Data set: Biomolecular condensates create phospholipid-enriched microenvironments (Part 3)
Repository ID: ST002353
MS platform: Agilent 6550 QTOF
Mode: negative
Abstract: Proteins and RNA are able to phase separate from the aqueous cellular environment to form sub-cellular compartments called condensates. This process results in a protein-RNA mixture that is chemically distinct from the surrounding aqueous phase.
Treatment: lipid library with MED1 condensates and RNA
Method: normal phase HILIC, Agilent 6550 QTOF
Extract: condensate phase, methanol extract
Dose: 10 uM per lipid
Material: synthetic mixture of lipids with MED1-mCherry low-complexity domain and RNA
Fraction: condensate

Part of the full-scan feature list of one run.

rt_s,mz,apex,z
547,481.019,7.5e3,-
547,276.035,7.5e3,-
547,447.019,7.4e3,-
547,519.021,7.2e3,-
547,411.017,7.2e3,-
547,383.015,7.0e3,-
547,274.016,6.3e3,-
548,326.029,1.6e4,-
548,265.146,1.4e4,-
548,249.977,1.3e4,-
548,343.011,1.2e4,-
548,205.029,1.1e4,-
548,204.992,9.8e3,-
548,438.018,9.5e3,-
548,441.009,9.2e3,-
548,435.009,9.2e3,-
548,226.006,8.4e3,-
548,463.018,7.5e3,-
548,330.022,7.4e3,-
548,453.013,7.2e3,-
548,402.022,7.1e3,-
548,395.009,6.9e3,-
548,332.019,6.6e3,-
549,254.912,3.3e4,-
549,361.997,2.7e4,-
549,275.049,2.5e4,-
549,990.421,2.3e4,1
549,267.014,2.1e4,-
549,156.928,1.5e4,-
549,449.017,1.5e4,1
549,302.999,1.5e4,-
549,385.005,1.1e4,-
549,261.026,9.2e3,-
549,431.014,8.8e3,-
549,473.013,8.4e3,-
549,429.019,8.2e3,-
549,212.985,8.1e3,-
549,487.020,7.8e3,-
549,239.026,7.4e3,-
549,649.056,7.0e3,-
549,531.022,6.8e3,-
550,570.699,2.7e4,2
550,266.931,2.6e4,-
550,311.169,2.0e4,-
550,185.056,1.8e4,-
550,699.012,1.3e4,-
550,616.058,1.2e4,-
550,701.013,1.1e4,-
550,302.012,1.0e4,-
550,703.012,9.3e3,-
550,331.012,8.1e3,-
550,523.011,8.1e3,-
550,413.020,7.5e3,-
550,257.009,7.4e3,-
550,1166.388,6.6e3,-
551,695.014,3.4e4,1
551,252.999,3.1e4,-
551,370.984,2.9e4,-
551,94.981,2.6e4,-
551,639.089,2.2e4,-
551,253.915,2.2e4,-
551,173.958,2.0e4,-
551,467.018,1.8e4,-
551,97.961,1.7e4,-
551,207.005,1.2e4,-
551,269.002,1.1e4,-
551,370.000,1.1e4,-
551,1164.386,9.8e3,-
551,283.010,9.4e3,-
551,339.014,9.1e3,-
551,423.013,8.9e3,-
551,381.014,8.7e3,-
551,420.014,8.2e3,-
551,268.012,8.2e3,-
551,329.015,7.8e3,-
551,457.019,7.8e3,-
551,41.998,6.7e3,-
551,509.018,6.5e3,-
551,539.023,6.1e3,-
552,225.013,1.4e4,-
552,192.912,1.3e4,-
552,339.200,1.3e4,-
552,719.000,1.0e4,-
552,182.014,9.9e3,-
552,376.998,9.4e3,-
552,399.016,9.3e3,-
552,61.018,9.1e3,-
552,444.997,8.2e3,-
552,299.011,8.1e3,-
552,451.016,7.8e3,-
552,375.008,7.6e3,-
552,437.015,7.6e3,-
552,489.025,7.4e3,-
552,507.017,7.4e3,-
553,270.926,3.7e4,-
553,195.906,3.7e4,-
553,252.016,2.8e4,-
553,441.669,2.3e4,2
553,373.010,1.9e4,-
553,196.904,1.7e4,-
